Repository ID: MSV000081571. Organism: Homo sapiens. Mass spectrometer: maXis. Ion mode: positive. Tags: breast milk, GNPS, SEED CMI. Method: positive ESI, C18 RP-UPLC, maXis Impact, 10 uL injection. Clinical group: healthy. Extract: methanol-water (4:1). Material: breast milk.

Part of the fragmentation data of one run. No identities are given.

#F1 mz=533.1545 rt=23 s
182.0327 = 14
191.0377 = 31
200.0437 = 20
209.0485 = 5
251.0609 = 5
261.0279 = 7
263.0610 = 25
272.0647 = 37
279.0357 = 10
281.0683 = 23
321.0485 = 13
332.0844 = 6
344.0841 = 15
353.0917 = 33
354.0938 = 5
362.0967 = 100
363.0978 = 8
381.0755 = 5

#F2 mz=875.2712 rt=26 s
353.0911 = 4
362.0966 = 100
363.0982 = 10
533.1545 = 15
533.6558 = 4
534.1546 = 4

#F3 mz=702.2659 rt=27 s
127.0381 = 5
145.0495 = 22
163.0590 = 55
164.0622 = 4
272.0642 = 9
281.0707 = 8
325.1136 = 20
343.1233 = 5
344.0828 = 4
353.0917 = 11
362.0964 = 100
363.0967 = 9
365.1060 = 16

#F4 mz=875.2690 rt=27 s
353.0890 = 4
362.0964 = 100
363.0983 = 9
533.1554 = 11
533.6580 = 5

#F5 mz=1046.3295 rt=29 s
163.0603 = 6
325.1132 = 8
343.1227 = 7
362.0967 = 100
363.0974 = 7
364.0924 = 4
365.1060 = 20
533.1536 = 44
533.6574 = 24
534.1613 = 5

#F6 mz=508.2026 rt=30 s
103.0527 = 8
120.0797 = 100
121.0850 = 6
131.0486 = 5
145.0495 = 4
149.0587 = 4
166.0853 = 66
167.0898 = 6
264.0663 = 3
365.1061 = 16

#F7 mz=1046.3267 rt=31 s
163.0586 = 7
325.1119 = 5
343.1210 = 4
362.0955 = 100
363.0964 = 8
364.0931 = 4
365.1046 = 20
533.1562 = 44
533.6564 = 15
534.1632 = 4

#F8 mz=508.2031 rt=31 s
103.0535 = 5
120.0804 = 100
121.0834 = 8
131.0478 = 9
145.0478 = 5
149.0600 = 5
163.0565 = 3
166.0857 = 53
167.0882 = 6
365.1062 = 20

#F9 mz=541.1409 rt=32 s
91.0392 = 9
198.9681 = 19
234.9918 = 21
262.0420 = 8
271.0408 = 8
274.9997 = 13
277.0020 = 100
289.0013 = 8
295.0107 = 17
307.0090 = 9
319.0046 = 8
337.0183 = 25
365.1053 = 21
379.0297 = 27
381.0390 = 9
397.0450 = 35
398.0439 = 9
439.0577 = 14

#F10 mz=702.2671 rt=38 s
91.0408 = 3
127.0390 = 3
145.0485 = 14
163.0592 = 30
164.0626 = 3
272.0640 = 8
281.0692 = 6
325.1136 = 15
344.0880 = 3
353.0902 = 14
362.0966 = 100
363.0977 = 7
365.1052 = 16

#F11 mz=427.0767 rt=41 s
134.9476 = 8
158.9921 = 17
185.0077 = 13
189.0078 = 19
191.0392 = 12
201.0082 = 14
203.0234 = 13
213.0067 = 11
219.0199 = 7
220.0190 = 9
237.0305 = 12
261.0267 = 60
279.0388 = 100
280.0445 = 8
281.0673 = 8
295.0074 = 7
297.0545 = 13
321.0408 = 9

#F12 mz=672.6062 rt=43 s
182.0293 = 31
191.0397 = 36
200.0385 = 21
219.0168 = 16
263.0594 = 29
272.0621 = 79
279.0388 = 14
281.0750 = 15
321.0498 = 23
344.0865 = 18
353.0877 = 34
354.1077 = 13
362.0970 = 100
363.0657 = 13
363.0887 = 11
364.0868 = 11
365.1131 = 17
622.0262 = 13

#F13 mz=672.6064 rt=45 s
98.0245 = 8
182.0291 = 15
191.0380 = 15
200.0454 = 40
251.0579 = 13
254.0529 = 8
261.0282 = 10
263.0569 = 42
272.0686 = 41
279.0424 = 16
281.0688 = 32
321.0480 = 10
344.0884 = 17
353.0903 = 57
362.0957 = 100
363.0602 = 7
483.0970 = 8
622.0374 = 18

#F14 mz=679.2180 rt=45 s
201.0151 = 5
255.0618 = 6
295.0140 = 9
323.0771 = 5
337.1022 = 15
338.1043 = 5
340.0236 = 6
349.0818 = 6
362.0932 = 9
365.1063 = 100
366.1067 = 35
367.1194 = 12
396.0345 = 5
426.0265 = 7
430.0650 = 7
435.0574 = 5
435.1281 = 7
622.0202 = 6

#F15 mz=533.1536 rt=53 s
182.0329 = 9
191.0376 = 27
200.0405 = 11
209.0459 = 8
219.0225 = 7
243.0461 = 7
251.0711 = 7
261.0320 = 24
263.0604 = 26
269.0099 = 9
272.0678 = 24
279.0434 = 11
321.0488 = 19
332.1314 = 7
353.0918 = 23
354.0909 = 8
362.0957 = 100
363.1111 = 10

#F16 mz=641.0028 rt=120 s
261.0285 = 72
394.0384 = 61
398.9142 = 54
418.9452 = 56
423.9073 = 75
425.8571 = 54
432.9056 = 66
480.9464 = 82
491.0911 = 54
504.8625 = 76
504.9440 = 58
506.8420 = 75
527.4598 = 61
566.4485 = 59
582.0024 = 59
602.0155 = 100
603.0135 = 71
622.0142 = 69

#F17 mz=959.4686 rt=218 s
143.1173 = 5
183.1500 = 17
184.1483 = 5
189.1195 = 11
211.1438 = 26
286.1773 = 100
287.1803 = 14
337.1023 = 7
385.2442 = 7
484.9451 = 4
504.7655 = 4
787.8691 = 8
807.9062 = 4
826.1165 = 4
826.1852 = 4
858.3962 = 12
858.9064 = 12
859.6667 = 5

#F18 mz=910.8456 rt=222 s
120.0776 = 9
183.1505 = 36
183.2104 = 7
211.1423 = 27
233.0755 = 9
233.1641 = 22
261.1589 = 12
286.1761 = 100
287.1801 = 10
288.1818 = 8
425.9804 = 7
597.4130 = 7
637.3378 = 7
707.0825 = 7
771.9911 = 7
774.1722 = 10
849.4567 = 8
873.3756 = 7

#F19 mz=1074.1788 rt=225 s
99.0544 = 4
125.0703 = 7
183.1477 = 21
184.1492 = 6
211.1426 = 21
286.1756 = 100
287.1803 = 14
373.2560 = 4
385.2519 = 6
387.1971 = 5
568.8542 = 5
728.4009 = 4
902.0757 = 4
902.7343 = 6
939.7774 = 5
940.7766 = 7
967.1107 = 5
979.4734 = 6

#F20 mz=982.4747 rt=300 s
115.0861 = 16
183.1488 = 55
198.1250 = 19
199.1076 = 18
200.1384 = 18
211.1456 = 35
226.1170 = 100
226.1526 = 18
323.1732 = 33
327.1654 = 21
339.2041 = 18
354.1765 = 30
436.2545 = 30
448.2278 = 17
453.2464 = 24
470.2419 = 16
624.3740 = 21
729.4066 = 19

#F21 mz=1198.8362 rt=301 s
129.1013 = 20
183.1495 = 23
211.1446 = 44
226.1180 = 100
226.1558 = 20
323.1682 = 21
436.2569 = 62
469.2765 = 19
470.2410 = 21
511.2873 = 18
598.3076 = 19
624.3857 = 18
640.3618 = 20
662.4235 = 18
687.3790 = 45
687.8863 = 19
688.3685 = 20
946.5310 = 21

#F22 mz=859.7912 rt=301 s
129.1012 = 17
136.0760 = 17
169.1313 = 17
183.1478 = 64
198.1241 = 18
211.1445 = 37
212.1455 = 17
217.1332 = 21
226.1179 = 100
233.1283 = 18
323.1699 = 37
327.1631 = 15
354.1818 = 31
396.2243 = 15
436.2540 = 21
507.2229 = 15
624.3691 = 23
729.4172 = 18

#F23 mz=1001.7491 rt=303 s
86.0940 = 12
110.0714 = 13
183.1494 = 37
198.1242 = 25
211.1403 = 37
217.1314 = 11
226.1183 = 100
243.1424 = 15
245.1289 = 13
309.1532 = 13
323.1719 = 17
327.1690 = 11
354.1796 = 15
436.2553 = 26
507.2278 = 11
511.2852 = 12
598.3031 = 16
624.3780 = 21

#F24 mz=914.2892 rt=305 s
183.1485 = 64
198.1237 = 24
211.1438 = 53
217.1312 = 18
226.1182 = 100
323.1702 = 33
327.1655 = 21
339.1998 = 19
354.1747 = 37
436.2488 = 27
453.2434 = 29
507.2234 = 22
511.2889 = 33
583.8355 = 17
624.3685 = 48
640.3740 = 34
697.3710 = 24
753.4443 = 27

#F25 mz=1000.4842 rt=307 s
110.0696 = 19
169.1326 = 19
183.1506 = 61
197.1280 = 18
198.1265 = 21
211.1444 = 48
217.1329 = 17
226.1175 = 100
227.1290 = 18
282.1813 = 18
322.1696 = 16
323.1696 = 29
324.2312 = 17
354.1747 = 20
436.2560 = 19
598.3049 = 21
624.3707 = 28
697.3735 = 18

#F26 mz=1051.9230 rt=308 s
115.0863 = 16
155.1151 = 16
169.1318 = 27
183.1479 = 46
197.1265 = 16
203.1205 = 20
211.1452 = 36
226.1154 = 100
309.1538 = 24
323.1707 = 19
325.2284 = 16
436.2546 = 30
440.2508 = 19
448.2342 = 17
598.2991 = 16
624.3699 = 32
697.3630 = 20
889.5314 = 16

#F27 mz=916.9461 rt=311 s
110.0712 = 19
169.1338 = 31
183.1479 = 54
198.1249 = 40
211.1429 = 54
226.1190 = 100
323.1725 = 27
327.1671 = 21
354.1769 = 38
365.2018 = 19
388.1614 = 20
436.2539 = 37
507.2278 = 20
511.2838 = 19
598.3021 = 21
624.3716 = 27
697.3686 = 19
753.4395 = 19

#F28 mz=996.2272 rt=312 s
183.1488 = 42
198.1225 = 21
211.1446 = 22
212.1434 = 14
226.1185 = 100
227.1228 = 14
268.1297 = 29
280.1690 = 14
286.1400 = 25
323.1710 = 29
354.1795 = 25
381.2141 = 24
399.2253 = 17
436.2551 = 18
511.2834 = 14
598.3034 = 13
624.3681 = 28
697.3749 = 17

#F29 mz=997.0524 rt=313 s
115.0858 = 26
183.1502 = 44
211.1437 = 56
226.1179 = 100
227.1248 = 17
268.1292 = 35
286.1402 = 39
323.1687 = 25
325.1845 = 21
354.1765 = 25
381.2111 = 30
399.2256 = 23
436.2487 = 32
453.2445 = 17
511.2889 = 32
598.3022 = 17
624.3705 = 28
697.3752 = 18

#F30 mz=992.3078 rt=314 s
110.0712 = 24
183.1486 = 49
198.1227 = 19
211.1413 = 39
226.1182 = 100
226.1571 = 18
252.1049 = 16
260.1018 = 17
323.1721 = 40
354.1750 = 34
436.2570 = 24
453.2497 = 23
507.2252 = 17
511.2815 = 19
598.2943 = 19
624.3685 = 28
697.3766 = 20
873.5513 = 16

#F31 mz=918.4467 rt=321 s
169.1284 = 19
171.1102 = 18
183.1494 = 70
198.1188 = 25
211.1428 = 53
212.1375 = 19
226.1179 = 100
226.1493 = 19
323.1685 = 29
325.1862 = 29
327.1628 = 19
354.1748 = 20
408.2567 = 28
436.2521 = 33
440.2520 = 20
444.2355 = 18
598.3026 = 19
624.3750 = 18

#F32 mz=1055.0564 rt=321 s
110.0693 = 18
155.1190 = 19
169.1354 = 26
183.1477 = 62
197.1263 = 18
205.1160 = 18
211.1438 = 38
226.1178 = 100
230.1130 = 19
282.1827 = 18
310.2090 = 18
323.1763 = 28
327.1639 = 17
354.1837 = 18
598.2950 = 17
648.4409 = 17
777.4247 = 18
947.5460 = 19

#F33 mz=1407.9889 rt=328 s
102.0574 = 34
129.1012 = 100
143.1243 = 40
193.0944 = 36
229.1176 = 52
239.1573 = 36
243.1853 = 35
311.1837 = 39
341.1069 = 33
620.6924 = 39
1269.6528 = 34
1399.4142 = 38
1400.0221 = 34
1401.1219 = 44
1404.9622 = 44
1405.7986 = 56
1406.1060 = 40
1406.4886 = 54

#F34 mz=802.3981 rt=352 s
220.0394 = 24
221.0386 = 5
250.0458 = 8
268.0572 = 14
337.2740 = 100
338.2805 = 26
369.1910 = 4
430.1190 = 3
437.1858 = 5
466.1400 = 8
489.1138 = 4
493.1744 = 4
556.3035 = 6
575.0378 = 3
586.3070 = 4
604.3188 = 6
631.6534 = 3
766.3754 = 4

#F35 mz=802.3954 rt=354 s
81.0725 = 5
98.9734 = 5
115.0352 = 6
143.0148 = 4
193.1614 = 5
220.0356 = 36
221.0317 = 7
250.0465 = 10
337.2730 = 100
338.2792 = 28
361.1725 = 6
442.2556 = 5
556.3124 = 13
571.0174 = 5
609.6158 = 5
622.0357 = 6
654.7300 = 4
787.0952 = 5

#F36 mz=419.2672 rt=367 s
211.0993 = 10
229.1117 = 16
247.1215 = 60
248.1262 = 5
265.1320 = 100
266.1337 = 10
283.1417 = 11

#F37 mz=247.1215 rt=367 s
100.9891 = 8
106.9776 = 8
128.9859 = 11
137.0270 = 9
146.0197 = 11
160.0589 = 15
193.0572 = 7
195.0469 = 8
199.0616 = 7
211.1009 = 30
212.1010 = 9
229.1090 = 70
230.1169 = 12
247.1199 = 100

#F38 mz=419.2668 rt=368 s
211.0997 = 13
229.1106 = 16
247.1215 = 57
248.1250 = 6
265.1320 = 100
266.1340 = 10
267.1323 = 3
283.1426 = 10

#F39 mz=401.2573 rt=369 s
152.0228 = 3
211.0605 = 4
211.1012 = 12
212.1044 = 4
229.1127 = 15
247.0910 = 3
247.1219 = 64
248.1186 = 7
249.1600 = 5
265.1312 = 100
266.1370 = 11
283.1399 = 10
284.1430 = 4
309.1729 = 4
327.1859 = 4
331.9819 = 3

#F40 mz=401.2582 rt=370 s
95.0915 = 8
117.9577 = 4
207.0483 = 5
211.0994 = 16
229.1123 = 27
247.1206 = 54
248.1265 = 6
249.1079 = 5
249.1522 = 10
250.1629 = 8
254.9938 = 5
265.1325 = 100
266.1326 = 10
283.1451 = 26
309.1721 = 6
309.9445 = 6
335.9626 = 5
339.2339 = 8

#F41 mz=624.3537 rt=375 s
393.9695 = 3
477.9883 = 5
540.0059 = 14
558.0148 = 5
622.0281 = 100

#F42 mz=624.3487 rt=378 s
393.9692 = 3
455.9874 = 3
475.9941 = 3
477.9877 = 5
540.0040 = 15
558.0150 = 6
622.0292 = 100

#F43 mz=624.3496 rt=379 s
337.2748 = 3
393.9704 = 4
475.9954 = 3
477.9897 = 5
540.0057 = 12
558.0142 = 5
622.0280 = 100

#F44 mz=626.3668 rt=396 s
290.9454 = 7
339.2905 = 11
340.2939 = 5
394.9655 = 6
416.9698 = 4
458.0078 = 3
477.0020 = 3
477.9976 = 5
478.9873 = 5
479.9969 = 4
531.8999 = 4
540.0064 = 4
541.0063 = 8
542.0309 = 3
559.0164 = 3
622.0248 = 5
623.0308 = 100
624.0337 = 44

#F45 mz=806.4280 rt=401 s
140.0715 = 8
152.0674 = 19
250.0429 = 5
294.0753 = 7
295.0756 = 7
324.0859 = 5
341.3036 = 100
342.3112 = 26
542.3257 = 33
542.5020 = 6
560.3330 = 92
561.3398 = 29
562.3388 = 6
590.3447 = 15
608.3507 = 8
770.4040 = 9
788.4109 = 6
806.4267 = 10

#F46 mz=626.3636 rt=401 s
154.0857 = 6
234.0503 = 8
280.1266 = 4
339.2873 = 32
340.2953 = 6
393.9697 = 5
415.9634 = 3
476.9954 = 5
478.9925 = 5
540.0000 = 5
541.0065 = 12
542.0153 = 4
554.3222 = 5
559.0257 = 3
572.3331 = 5
622.0327 = 9
623.0317 = 100
624.0358 = 31

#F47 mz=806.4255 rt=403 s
140.0681 = 20
152.0696 = 11
184.0714 = 6
220.0357 = 8
337.1110 = 5
341.3053 = 100
342.3099 = 26
350.1525 = 7
463.7238 = 5
482.3061 = 6
509.1955 = 5
542.3223 = 19
560.3317 = 73
561.3364 = 25
562.3356 = 9
590.3548 = 9
770.4121 = 6
789.4139 = 6

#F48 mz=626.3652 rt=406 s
172.0922 = 6
234.0537 = 4
236.9478 = 3
322.1778 = 3
339.2889 = 11
394.9692 = 4
456.9849 = 4
477.9840 = 8
478.9897 = 4
541.0083 = 12
542.0043 = 4
554.3349 = 4
559.0262 = 5
572.3360 = 5
622.0302 = 6
623.0334 = 100
623.1289 = 4
624.0316 = 52

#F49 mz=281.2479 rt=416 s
105.1142 = 5
109.1021 = 4
119.0786 = 4
121.0272 = 17
124.0049 = 4
149.0224 = 100
150.0265 = 8
150.0636 = 4
167.0349 = 3
171.0268 = 4
215.1832 = 4
239.1274 = 16
257.1381 = 7
266.0786 = 4
275.1517 = 52
275.2018 = 3
276.1664 = 4
279.1517 = 6

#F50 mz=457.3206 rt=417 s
239.1310 = 16
257.1417 = 20
258.1439 = 3
275.1526 = 100
276.1578 = 12
277.1858 = 8
293.1637 = 41
294.1669 = 6
311.1740 = 7

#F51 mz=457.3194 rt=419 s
239.1307 = 17
257.1425 = 28
258.1450 = 3
275.1525 = 100
276.1559 = 15
277.1887 = 5
293.1637 = 52
294.1640 = 5
311.1739 = 6

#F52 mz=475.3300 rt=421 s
239.1317 = 20
240.1407 = 4
257.1411 = 20
275.1528 = 100
276.1589 = 14
293.1626 = 70
294.1607 = 5
311.1750 = 7
457.3189 = 3

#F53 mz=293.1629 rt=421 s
149.0020 = 4
239.1324 = 27
257.1440 = 26
275.1525 = 100
276.1562 = 10
293.1631 = 48

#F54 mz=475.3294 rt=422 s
239.1343 = 14
257.1422 = 28
258.1472 = 4
275.1524 = 100
275.3265 = 3
276.1549 = 12
293.1633 = 29
294.1649 = 8
311.1706 = 4
439.3109 = 3
457.3175 = 3

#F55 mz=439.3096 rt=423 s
110.9762 = 3
239.1320 = 14
257.1427 = 25
275.1533 = 100
276.1509 = 14
293.1614 = 50
294.1663 = 4
311.1749 = 7
337.1787 = 3

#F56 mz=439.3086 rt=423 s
239.1319 = 15
240.1358 = 4
257.1424 = 16
258.1408 = 4
275.1527 = 100
276.1554 = 10
293.1632 = 34
293.2040 = 4
294.1621 = 8
298.1695 = 6
311.1703 = 6
342.1742 = 3

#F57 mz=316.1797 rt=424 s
98.9836 = 3
105.0324 = 5
117.0696 = 4
118.9685 = 4
124.0923 = 4
149.0574 = 10
150.9545 = 3
185.0244 = 4
239.1328 = 22
257.1416 = 29
269.0855 = 3
273.1158 = 7
275.1526 = 100
276.1555 = 7
291.1279 = 3
293.1631 = 30
294.1729 = 5
309.1251 = 4

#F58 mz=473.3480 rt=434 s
112.0283 = 13
131.0006 = 11
149.0130 = 17
167.0213 = 20
217.1261 = 38
223.0483 = 30
267.1671 = 16
285.1728 = 27
285.2435 = 16
303.1842 = 100
304.1887 = 12
321.1953 = 15
322.2248 = 48
322.7283 = 15
359.2122 = 45
360.2224 = 13
377.2176 = 28
378.2267 = 11

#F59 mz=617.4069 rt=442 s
105.0358 = 7
125.9969 = 7
187.9388 = 6
260.9580 = 6
262.0148 = 7
303.1921 = 6
315.1622 = 100
316.1629 = 17
329.2125 = 6
331.9595 = 9
333.1727 = 36
336.1351 = 6
336.9648 = 6
406.6543 = 7
455.9972 = 6
477.9893 = 8
486.8158 = 6
540.0044 = 30

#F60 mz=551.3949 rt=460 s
93.0707 = 7
95.0824 = 8
130.9983 = 15
167.0204 = 31
168.0300 = 7
197.1204 = 31
206.1176 = 11
223.0501 = 10
243.1415 = 21
319.1919 = 34
320.1888 = 7
337.2041 = 100
337.2775 = 15
338.2077 = 17
355.2136 = 8
374.2576 = 62
374.7633 = 27
393.2289 = 15
